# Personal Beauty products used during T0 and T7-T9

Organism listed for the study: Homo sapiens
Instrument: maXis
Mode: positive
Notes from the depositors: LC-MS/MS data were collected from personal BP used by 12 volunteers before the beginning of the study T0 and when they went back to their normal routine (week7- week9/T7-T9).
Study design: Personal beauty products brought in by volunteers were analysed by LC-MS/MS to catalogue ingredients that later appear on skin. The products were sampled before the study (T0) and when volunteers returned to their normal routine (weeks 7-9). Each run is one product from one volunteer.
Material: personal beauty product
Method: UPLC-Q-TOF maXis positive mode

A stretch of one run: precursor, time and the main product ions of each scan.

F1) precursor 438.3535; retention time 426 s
mass, int
132.101, 54
154.079, 17
200.056, 15
262.119, 20
297.137, 14
319.189, 19
337.213, 51
338.213, 15
372.196, 20
379.256, 16
393.236, 16
398.190, 22
436.338, 25
438.353, 100

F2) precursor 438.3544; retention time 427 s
mass, int
80.945, 12
82.944, 9
132.098, 15
132.110, 13
232.995, 17
271.084, 9
282.080, 10
319.197, 12
319.236, 13
337.215, 19
382.153, 16
393.236, 9
436.337, 24
438.355, 100

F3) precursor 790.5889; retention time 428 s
mass, int
82.997, 30
275.129, 32
319.194, 42
320.200, 30
337.203, 44
366.919, 27
378.271, 37
393.085, 27
435.224, 100
436.338, 46
439.230, 50
571.376, 28
599.134, 32
790.586, 44

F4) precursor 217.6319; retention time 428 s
mass, int
109.103, 49
122.106, 45
137.131, 40
147.078, 46
151.149, 41
167.021, 41
195.981, 37
197.125, 100
197.190, 41
197.215, 44
203.133, 42
206.125, 70
207.134, 37
216.119, 43

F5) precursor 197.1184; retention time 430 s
mass, int
95.082, 33
98.975, 65
109.098, 60
131.000, 97
133.030, 48
149.013, 100
161.132, 41
167.022, 32
171.015, 44
179.087, 25

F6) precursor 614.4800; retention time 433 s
mass, int
89.062, 60
118.974, 55
151.888, 53
184.220, 54
233.004, 53
252.173, 77
258.808, 53
279.110, 80
317.207, 76
335.082, 69
377.262, 100
459.219, 49
471.173, 62
597.454, 57

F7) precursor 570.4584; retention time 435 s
mass, int
123.903, 27
140.066, 100
140.085, 22
141.067, 44
170.052, 30
257.087, 23
285.134, 24
301.220, 25
347.936, 33
458.351, 35
461.237, 28
553.439, 54
554.436, 25
555.442, 25

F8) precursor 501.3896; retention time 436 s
mass, int
247.999, 16
248.130, 14
263.250, 12
265.238, 15
273.180, 100
273.220, 16
274.181, 20
276.189, 14
372.312, 14
377.267, 23
409.202, 16
413.206, 16
455.177, 14
463.242, 13

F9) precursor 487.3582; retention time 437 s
mass, int
234.975, 9
257.984, 8
277.075, 7
302.179, 10
321.190, 8
337.276, 13
358.205, 9
359.207, 9
363.401, 6
377.273, 8
413.319, 8
419.102, 8
471.364, 8
487.360, 100

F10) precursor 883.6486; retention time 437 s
mass, int
207.071, 15
248.146, 24
307.267, 17
338.892, 18
358.901, 14
400.315, 14
453.316, 100
454.321, 33
464.222, 21
527.110, 21
565.069, 15
588.342, 17
714.734, 17
881.719, 21

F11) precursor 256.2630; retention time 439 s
mass, int
80.945, 10
88.076, 16
112.117, 14
113.020, 16
141.089, 14
149.008, 9
159.077, 10
203.181, 9
223.207, 14
223.243, 18
229.142, 19
241.217, 9
247.085, 13
256.264, 100

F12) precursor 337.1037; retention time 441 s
mass, int
111.116, 28
121.002, 32
177.052, 29
180.035, 24
220.873, 24
252.954, 21
273.844, 30
278.240, 31
278.887, 37
313.202, 24
313.237, 21
314.137, 32
335.289, 24
337.104, 100

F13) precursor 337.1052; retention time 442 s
mass, int
83.084, 52
121.100, 47
125.030, 33
128.103, 32
212.232, 8
227.898, 26
295.174, 37
316.217, 52
319.194, 9
335.206, 34
337.103, 100

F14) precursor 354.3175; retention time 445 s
mass, int
77.005, 69
147.042, 61
204.027, 56
213.113, 51
221.145, 54
235.051, 53
243.213, 48
263.239, 50
296.101, 62
313.298, 52
314.294, 48
329.159, 93
331.303, 100
354.316, 86

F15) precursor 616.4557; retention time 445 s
mass, int
90.977, 32
133.087, 28
207.068, 38
255.188, 35
265.102, 37
351.070, 26
355.269, 32
361.868, 24
499.174, 27
530.759, 34
559.653, 25
595.268, 29
614.601, 30
616.450, 100

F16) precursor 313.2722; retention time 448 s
mass, int
95.087, 15
99.117, 11
205.176, 5
210.126, 15
239.231, 13
240.240, 18
279.240, 16
313.272, 100

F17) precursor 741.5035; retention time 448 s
mass, int
80.945, 16
81.067, 19
82.945, 17
124.036, 17
208.099, 17
216.920, 16
313.205, 16
410.269, 19
411.223, 100
411.264, 20
412.228, 42
413.224, 16
540.361, 16
699.513, 24

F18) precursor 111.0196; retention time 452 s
mass, int
79.016, 100
84.942, 36
93.050, 66
101.960, 40

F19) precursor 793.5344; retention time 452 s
mass, int
80.949, 30
184.882, 17
245.033, 18
281.246, 20
339.225, 39
367.254, 19
424.217, 22
437.241, 100
437.288, 20
438.245, 21
439.239, 56
441.255, 24
589.282, 22
756.064, 20

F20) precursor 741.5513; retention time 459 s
mass, int
132.993, 36
245.030, 37
256.960, 40
272.080, 52
379.275, 72
379.310, 38
380.280, 100
381.291, 52
382.293, 52
385.222, 39
386.256, 51
563.406, 41
564.403, 77
738.132, 36

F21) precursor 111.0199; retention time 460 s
mass, int
97.009, 47
98.512, 100
99.509, 85
100.507, 56
108.515, 58
108.538, 69
109.019, 47
109.513, 53
111.019, 60

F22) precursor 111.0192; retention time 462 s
mass, int
87.001, 88
97.009, 100
100.010, 36
103.985, 83
111.017, 39

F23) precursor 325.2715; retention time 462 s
mass, int
99.082, 100
191.162, 61
193.124, 91
211.052, 54
219.988, 60
257.129, 58
302.819, 84
305.913, 45
306.135, 73
317.938, 90
320.833, 25
323.213, 73

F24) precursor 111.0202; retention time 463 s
mass, int
78.103, 52
87.003, 74
88.022, 85
96.009, 98
97.006, 88
97.034, 73
98.006, 24
99.897, 38
100.010, 90
107.013, 100
109.022, 88
111.021, 85

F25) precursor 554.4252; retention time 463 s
mass, int
126.940, 19
148.955, 24
196.861, 42
198.855, 28
211.144, 25
215.984, 24
273.272, 22
346.792, 25
411.780, 25
509.409, 26
515.184, 23
529.967, 22
537.404, 21
554.429, 100

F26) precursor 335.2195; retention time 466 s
mass, int
210.873, 93
217.043, 70
271.183, 73
319.919, 91
320.285, 77
329.206, 68
333.080, 100
333.160, 82
335.220, 93

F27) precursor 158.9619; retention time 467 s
mass, int
90.977, 100
112.951, 20
115.958, 27

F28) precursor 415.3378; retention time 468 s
mass, int
132.097, 82
132.112, 92
162.908, 67
216.028, 82
227.134, 72
298.826, 66
300.913, 74
309.284, 100
311.287, 74
355.288, 82
389.256, 61
391.101, 82
413.367, 84
415.333, 85

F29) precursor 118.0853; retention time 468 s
mass, int
78.052, 18
118.085, 100

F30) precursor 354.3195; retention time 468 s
mass, int
90.979, 37
95.084, 39
97.102, 45
105.073, 44
131.097, 46
161.099, 70
163.109, 39
245.231, 51
263.234, 37
264.229, 37
295.277, 39
313.283, 52
331.303, 100
354.321, 51

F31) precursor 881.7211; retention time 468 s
mass, int
193.158, 30
282.248, 26
287.738, 26
321.240, 49
396.047, 26
464.706, 28
487.166, 24
545.466, 26
548.520, 27
601.492, 31
602.488, 31
722.965, 32
836.760, 30
881.716, 100

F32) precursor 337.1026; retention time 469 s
mass, int
119.952, 45
184.885, 44
185.155, 62
196.861, 35
206.051, 6
291.256, 46
300.958, 27
314.872, 47
318.168, 37
319.219, 56
335.250, 33
337.106, 100

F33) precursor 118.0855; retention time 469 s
mass, int
85.258, 13
85.946, 16
118.085, 100

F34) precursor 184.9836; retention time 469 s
mass, int
114.958, 100
116.971, 43
125.963, 30
127.055, 47
127.970, 43
132.971, 48
133.972, 36
143.959, 89
145.955, 36
161.972, 25
162.006, 35
167.091, 37
171.981, 34
180.011, 24

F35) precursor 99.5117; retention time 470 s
mass, int
99.512, 100

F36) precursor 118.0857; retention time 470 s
mass, int
90.954, 39
99.948, 28
118.085, 100

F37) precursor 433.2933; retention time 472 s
mass, int
103.044, 14
128.982, 10
133.930, 12
169.200, 11
170.996, 14
184.987, 12
187.029, 12
195.130, 11
213.177, 11
331.182, 13
354.212, 14
355.197, 11
410.192, 14
433.291, 100

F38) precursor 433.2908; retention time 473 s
mass, int
115.077, 23
135.924, 18
137.914, 20
160.952, 18
199.031, 21
315.090, 20
315.164, 24
367.192, 22
373.197, 21
378.226, 18
395.220, 21
395.271, 20
413.120, 19
433.292, 100

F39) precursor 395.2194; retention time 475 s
mass, int
157.980, 32
160.988, 36
173.011, 48
174.998, 42
184.987, 35
185.011, 31
189.006, 64
196.858, 27
215.036, 37
331.172, 29
349.187, 50
353.281, 24
367.194, 100
369.197, 46

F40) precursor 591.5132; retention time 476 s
mass, int
184.803, 14
293.165, 19
295.191, 15
296.192, 24
299.269, 16
313.203, 36
331.215, 55
332.217, 18
339.171, 18
552.431, 15
570.544, 14
571.535, 41
588.722, 15
591.513, 100

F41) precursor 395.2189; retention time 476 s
mass, int
115.033, 21
217.037, 35
231.825, 22
318.356, 25
331.173, 24
333.163, 27
349.191, 41
350.185, 33
353.284, 63
354.275, 33
367.197, 77
372.204, 96
373.200, 26
393.298, 100

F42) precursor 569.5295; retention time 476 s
mass, int
99.061, 3
103.057, 4
117.050, 3
123.119, 4
145.105, 3
197.090, 3
313.290, 4
317.183, 3
317.250, 3
331.301, 4
333.236, 3
463.399, 3
499.453, 3
569.532, 100

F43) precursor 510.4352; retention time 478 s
mass, int
89.059, 45
127.075, 43
133.103, 44
185.012, 49
195.119, 45
220.129, 41
239.239, 57
470.380, 41
470.464, 46
493.413, 100
494.417, 87
494.472, 46
495.421, 54
508.348, 57

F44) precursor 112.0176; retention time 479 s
mass, int
85.063, 68
100.012, 73
101.012, 85
107.014, 100

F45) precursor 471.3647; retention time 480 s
mass, int
140.068, 11
168.033, 9
190.029, 12
305.006, 11
307.842, 13
400.116, 12
405.839, 9
411.348, 12
414.277, 10
446.406, 11
455.860, 10
467.173, 10
469.387, 13
471.367, 100

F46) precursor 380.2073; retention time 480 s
mass, int
142.982, 36
159.044, 33
174.993, 42
185.013, 33
197.020, 33
198.997, 45
203.019, 61
223.092, 49
250.086, 33
339.181, 92
341.246, 40
357.194, 100
358.204, 61
359.190, 84

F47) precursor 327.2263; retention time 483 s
mass, int
110.114, 15
124.087, 12
155.066, 14
191.201, 14
199.168, 19
226.119, 11
265.264, 16
266.285, 10
279.904, 13
283.267, 10
284.255, 16
308.243, 16
308.907, 13
327.225, 100

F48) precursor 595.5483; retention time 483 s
mass, int
132.105, 18
162.111, 18
282.197, 14
283.117, 15
305.228, 14
325.256, 32
353.267, 17
488.000, 14
582.009, 13
585.380, 15
586.916, 14
593.403, 22
593.513, 14
595.546, 100

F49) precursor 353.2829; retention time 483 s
mass, int
99.024, 38
99.064, 46
115.061, 32
196.217, 35
198.171, 35
214.130, 33
295.283, 28
300.995, 35
309.113, 30
319.322, 38
331.303, 100
332.311, 29
349.317, 31
351.274, 36

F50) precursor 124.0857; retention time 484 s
mass, int
123.095, 28
124.087, 100
124.123, 13
124.145, 5

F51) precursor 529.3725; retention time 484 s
mass, int
140.066, 17
162.903, 16
238.020, 22
259.199, 18
327.235, 29
374.205, 23
460.029, 16
461.344, 26
463.267, 18
471.243, 18
480.471, 17
503.104, 20
527.343, 17
529.372, 100

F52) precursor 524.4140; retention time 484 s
mass, int
124.081, 46
127.151, 47
131.065, 49
151.008, 37
208.917, 40
240.955, 46
243.061, 36
313.176, 45
381.315, 36
467.238, 36
469.389, 48
479.385, 100
522.591, 63
524.413, 43

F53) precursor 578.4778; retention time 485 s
mass, int
81.095, 27
135.116, 25
150.110, 100
152.114, 19
165.089, 42
166.093, 22
168.038, 21
301.209, 31
342.235, 20
381.289, 19
395.217, 22
435.338, 24
436.316, 24
578.478, 73

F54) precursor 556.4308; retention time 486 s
mass, int
80.945, 42
128.068, 100
175.132, 44
195.133, 34
205.085, 32
216.920, 37
272.839, 32
323.234, 47
387.246, 26
410.764, 31
419.790, 40
515.216, 26
553.373, 46
554.432, 30

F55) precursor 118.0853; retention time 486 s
mass, int
113.961, 18
118.086, 100

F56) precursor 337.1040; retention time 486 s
mass, int
148.989, 21
200.116, 23
218.032, 35
257.253, 23
294.768, 16
295.191, 30
321.151, 40
324.945, 25
330.180, 20
335.173, 27
337.103, 100

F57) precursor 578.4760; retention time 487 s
mass, int
150.112, 100
151.115, 14
165.092, 21
205.127, 12
224.147, 11
238.149, 12
304.957, 14
316.942, 11
486.162, 11
513.727, 12
534.181, 11
535.165, 13
575.448, 12
578.476, 58

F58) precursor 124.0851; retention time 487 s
mass, int
98.896, 15
124.085, 100

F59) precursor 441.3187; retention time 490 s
mass, int
156.885, 16
170.994, 12
184.890, 11
189.117, 22
195.121, 11
195.900, 16
213.127, 12
341.234, 25
359.326, 15
388.118, 9
424.782, 25
436.240, 16
439.360, 15
441.317, 100

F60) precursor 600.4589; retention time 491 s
mass, int
141.072, 4
155.001, 3
172.094, 100
173.099, 7
177.134, 4
190.021, 4
251.142, 3
333.157, 6
372.891, 4
469.522, 5
565.419, 4
583.851, 4
589.056, 4
600.459, 97
